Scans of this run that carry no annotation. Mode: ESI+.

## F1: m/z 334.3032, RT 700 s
MODERATE (10-40%): 81.0352 81.0546 96.0847 109.0645 121.0979 123.0977 133.0992 136.0762 138.0933 166.1225 172.1077 187.1429 236.8782 277.1427 280.2971
INTENSE (40-100%): 98.0599 124.0750 165.1161 218.8699 306.3119

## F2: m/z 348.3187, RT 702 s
MODERATE (10-40%): 97.0992 110.0964 140.1053
INTENSE (40-100%): 84.0820 86.0964 105.0690 112.0726 138.0875 166.1216 179.1324 278.2480 289.1372

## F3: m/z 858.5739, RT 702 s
FAINT (0-10%): 95.0863 109.1032 119.0871 235.1027 246.2349 281.2609 282.2771 283.0208 313.2738 337.2770 404.3608 423.3447 518.4858 700.5097 855.6263
MODERATE (10-40%): 280.2614 340.2895 360.2284 404.3207 422.3272 434.2648 680.4925 681.5008 698.5049 699.5002
INTENSE (40-100%): 262.2500 339.2890

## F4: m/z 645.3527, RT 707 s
FAINT (0-10%): 147.1171 197.0789 203.1760 264.2709 282.2347 287.0321 288.0213 288.2205 319.2422 320.0458 346.0831 355.2672 364.0682 364.0960 366.0950 407.1315 643.5298
MODERATE (10-40%): 283.2837 286.0277 318.0541
INTENSE (40-100%): 282.2784

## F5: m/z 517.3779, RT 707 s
FAINT (0-10%): 107.0857 134.0576 165.0956 357.3330 403.2016 515.3549
MODERATE (10-40%): 356.3332 370.3486
INTENSE (40-100%): 517.3844

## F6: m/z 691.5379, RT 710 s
FAINT (0-10%): 117.0672 135.1180 142.9434 147.1141 153.1259 199.1500 215.1743 225.1272 236.2074 237.2464 244.0300 245.1520 261.1789 282.8229 283.2714 334.1831 337.2559 345.1402 357.2690 373.2747 689.4603 689.5074
MODERATE (10-40%): 227.1779 236.2413 356.2635
INTENSE (40-100%): 355.2628

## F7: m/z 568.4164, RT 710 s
MODERATE (10-40%): 107.0836 109.1003 131.0826 133.0992 143.0839 147.1164 184.1209 187.1438 207.1151 221.1332 222.1400 223.1487 237.1625
INTENSE (40-100%): 119.0848 135.1137 145.0999 157.0994 159.1169 171.1152 173.1310 175.1480 183.1166 185.1313 195.1143 197.1304 199.1484 209.1299 211.1483

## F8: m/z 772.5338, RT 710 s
FAINT (0-10%): 121.0626 142.0820 145.0854 165.0882 178.1182 184.0725 215.1760 217.1904 256.2177 305.2635 314.2780 357.2804 364.3088 380.3038 460.2773 461.2831 666.5534 694.5834 713.5834 714.5915 754.6050 769.5007 772.5396
MODERATE (10-40%): 255.2104 313.2710 363.3082 712.5826
INTENSE (40-100%): 362.3038

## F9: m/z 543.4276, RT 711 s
FAINT (0-10%): 102.0863 107.0843 123.0829 137.0961 168.0893 209.0802 281.1386 283.2590 312.2998 367.0214 420.3841 541.5298
MODERATE (10-40%): 166.0952 256.2619 311.2932
INTENSE (40-100%): 165.0908

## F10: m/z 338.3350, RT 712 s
FAINT (0-10%): 83.0433 97.0649 100.0753 100.1128 114.0889 125.0955 137.1371 139.1077 142.1612 219.2063
MODERATE (10-40%): 95.0825 97.1029 107.0841 109.0995 111.0763 111.1137 121.1003 135.1136 149.1363 163.1472 191.1779 226.2188 240.2362 283.2809 296.3318 321.3185
INTENSE (40-100%): 282.2763 338.3391

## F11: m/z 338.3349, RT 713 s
MODERATE (10-40%): 83.0826 111.1151 123.1158 128.1040 139.1093 142.1219 153.1270 163.1473 167.1423 191.1779 282.2790
INTENSE (40-100%): 93.0682 95.0842 97.0625 97.0991 100.0747 107.0841 109.0989 111.0781 114.0896 121.0997 125.0957 135.1142 149.1314 177.1627 296.3315 303.3039 321.3141

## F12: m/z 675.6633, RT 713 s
FAINT (0-10%): 97.0983 100.0749 109.0999 111.1132 114.0892 121.1011 125.0958 128.1046 135.1156 139.1106 149.1319 156.1380 163.1465 167.1409 184.0707 191.1777 198.1838 205.1970 212.2004 226.2160 254.2472 268.2620 304.3083 322.3222
MODERATE (10-40%): 303.3038 321.3145 339.3437
INTENSE (40-100%): 338.3413

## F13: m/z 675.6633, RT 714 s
FAINT (0-10%): 97.0994 109.0993 111.1149 114.0900 121.1001 128.1056 135.1153 139.1097 142.1214 149.1316 156.1374 163.1474 170.1531 177.1627 184.1689 191.1780 198.1843 212.2006 226.2168 240.2308 254.2484 282.2792 304.3077 322.3183
MODERATE (10-40%): 303.3046 321.3148 339.3447
INTENSE (40-100%): 338.3410

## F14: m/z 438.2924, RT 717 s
FAINT (0-10%): 109.0649 121.1006 123.1127 136.9702 165.0887 187.0632 188.0728 193.0933 201.0760 204.0659 212.0698 212.1108 217.0704 226.0847 227.0855 251.1324 267.1171 268.1311 296.2017 322.1750 422.3070
MODERATE (10-40%): 186.0588 198.0505 200.0718 209.0746 421.2916
INTENSE (40-100%): 216.0651 420.2902

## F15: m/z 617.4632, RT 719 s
FAINT (0-10%): 125.9901 137.0710 184.0620 189.1678 211.9945 245.9357 267.9427 291.9401 329.9553 389.2265
MODERATE (10-40%): 195.1033 248.9158 289.9347 292.9393 311.9503 336.2244 337.2274 339.2505 393.9735 413.9780 415.9744 455.9924 475.9876 558.0088 615.4480
INTENSE (40-100%): 335.2181 477.9876 540.0049

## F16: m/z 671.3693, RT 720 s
FAINT (0-10%): 287.0299 288.0218 310.3018 319.0561 320.0458 346.0821 348.0837 364.0926
MODERATE (10-40%): 286.0263 309.2978 318.0510
INTENSE (40-100%): 308.2938

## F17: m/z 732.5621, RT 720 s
FAINT (0-10%): 147.1155 158.0810 175.1469 177.1255 185.0742 199.1495 201.1628 203.1780 211.1465 213.1618 217.1969 225.1660 229.1534 243.2118 257.1921 283.2610 304.1889 306.2068 318.2057 322.2643 332.2178
MODERATE (10-40%): 215.1771 321.2570 339.2669 340.2680 415.3025
INTENSE (40-100%): 184.0721 414.2986

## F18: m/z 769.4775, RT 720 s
FAINT (0-10%): 93.0652 95.0869 124.9982 161.1336 222.1157 223.0963 255.2146 256.2064 317.2456 321.3026 363.2947 465.2106 491.2098 520.3107 665.5575 754.5859 767.5439
MODERATE (10-40%): 313.2707 491.2659 492.2700 519.2917 712.5815
INTENSE (40-100%): 184.0727 362.3080 769.4865

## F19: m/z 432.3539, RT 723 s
FAINT (0-10%): 135.0783 137.0542 150.0579 161.1334 163.1116 164.0531 165.0465 173.0972 176.0780 177.0922 177.1250 190.0938 203.1109 205.1245 217.1203 218.1333 295.2948 411.3600 415.3491
MODERATE (10-40%): 151.0738 152.0804 164.0812 189.0863 192.1074
INTENSE (40-100%): 191.1061

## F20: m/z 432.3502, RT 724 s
FAINT (0-10%): 135.0770 163.0764 163.1092 165.0875 173.0943 175.0761 176.0770 177.0916 190.0931 203.1057 205.1218 217.1219 295.2997
MODERATE (10-40%): 151.0746 152.0821 164.0827 189.0891 192.1085
INTENSE (40-100%): 191.1062

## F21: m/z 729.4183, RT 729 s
FAINT (0-10%): 119.0844 175.1511 199.1463 211.0899 284.1875 339.2586 361.2846 367.2389 414.3033 583.4147 727.5529
MODERATE (10-40%): 685.4487 686.4540
INTENSE (40-100%): 184.0715

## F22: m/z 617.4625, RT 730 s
FAINT (0-10%): 125.9888 227.9923 247.2466 274.9223 291.2016 311.9506 457.9851 602.0220
MODERATE (10-40%): 254.9266 287.9514 317.2097 331.9510 336.2211 340.2567 349.9775 351.9582 393.9694 413.9767 415.9814 455.9847 475.9992 477.9880 539.9201 558.0146 615.4805
INTENSE (40-100%): 335.2201 339.2537 540.0070

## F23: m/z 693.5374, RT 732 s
FAINT (0-10%): 93.0725 95.0861 131.0851 149.1276 172.1150 179.0737 187.1499 282.2840 285.2417 295.1837 309.3155 355.2638 357.2831 413.2775 435.2733 524.4914 534.5217 552.4763 554.5380 691.4815
MODERATE (10-40%): 326.3082 553.5359
INTENSE (40-100%): 552.5347

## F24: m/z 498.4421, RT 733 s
FAINT (0-10%): 111.1173 197.2126 208.1652 227.2189 462.4278
MODERATE (10-40%): 196.2050 209.2088 226.2149
INTENSE (40-100%): 208.2058

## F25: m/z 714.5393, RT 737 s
FAINT (0-10%): 107.0837 121.0979 135.1163 184.0724 233.2232 245.2252 264.2670 272.2600 435.2742 504.4561 517.4827 518.4920 534.4805 535.4816 697.5497
MODERATE (10-40%): 250.2518 263.2562 280.2626 516.4744
INTENSE (40-100%): 262.2520

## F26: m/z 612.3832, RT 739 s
FAINT (0-10%): 121.0668 137.1293 165.0246 173.1350 181.0773 182.0109 213.1129 251.1170 333.2019 545.2922 545.3325 556.2546
MODERATE (10-40%): 183.0513 194.0495 196.0644 250.1136 556.3275 557.3409
INTENSE (40-100%): 182.0495 544.3318

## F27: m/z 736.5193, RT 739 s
MODERATE (10-40%): 91.0552 237.1864 252.2684 254.2444 265.2499 270.2796 300.2893 313.1956 313.2689 318.0421 343.2816 346.0832 455.3044 483.3113 555.5146 572.5165 705.3569 706.3870 707.3527 718.4765 733.5457 734.5190
INTENSE (40-100%): 184.0716 264.2698 282.2805 342.2801 482.3090 554.5143

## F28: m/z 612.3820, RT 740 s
FAINT (0-10%): 123.1128 159.1112 183.0467 184.0406 195.0988 197.0645 198.0617 205.1581 251.1106 252.1144 496.3124 545.3360 546.3237 557.3406 558.3314
MODERATE (10-40%): 194.0489 196.0641 250.1122 544.3306 556.3325
INTENSE (40-100%): 182.0492

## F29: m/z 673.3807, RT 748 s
FAINT (0-10%): 100.0780 149.1309 176.0351 194.9981 200.1658 203.1807 237.1097 262.2537 279.2288 286.0303 288.0339 308.2433 309.2595 310.3011 316.0717 318.0692 323.1458 329.1647 335.0881 336.0837 512.5033 642.3750 670.4396 671.5142
MODERATE (10-40%): 309.2955 334.0854 641.3689
INTENSE (40-100%): 308.2936

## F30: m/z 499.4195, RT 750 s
FAINT (0-10%): 132.0807 148.0681 183.0691 270.2706 375.2896 482.3979
MODERATE (10-40%): 161.0742
INTENSE (40-100%): 160.0752

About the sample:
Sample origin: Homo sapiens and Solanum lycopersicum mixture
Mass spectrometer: maXis
Material: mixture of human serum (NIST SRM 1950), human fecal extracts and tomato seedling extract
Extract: 70/30 methanol/water, SPE Oasis HLB
Serum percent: 0
Data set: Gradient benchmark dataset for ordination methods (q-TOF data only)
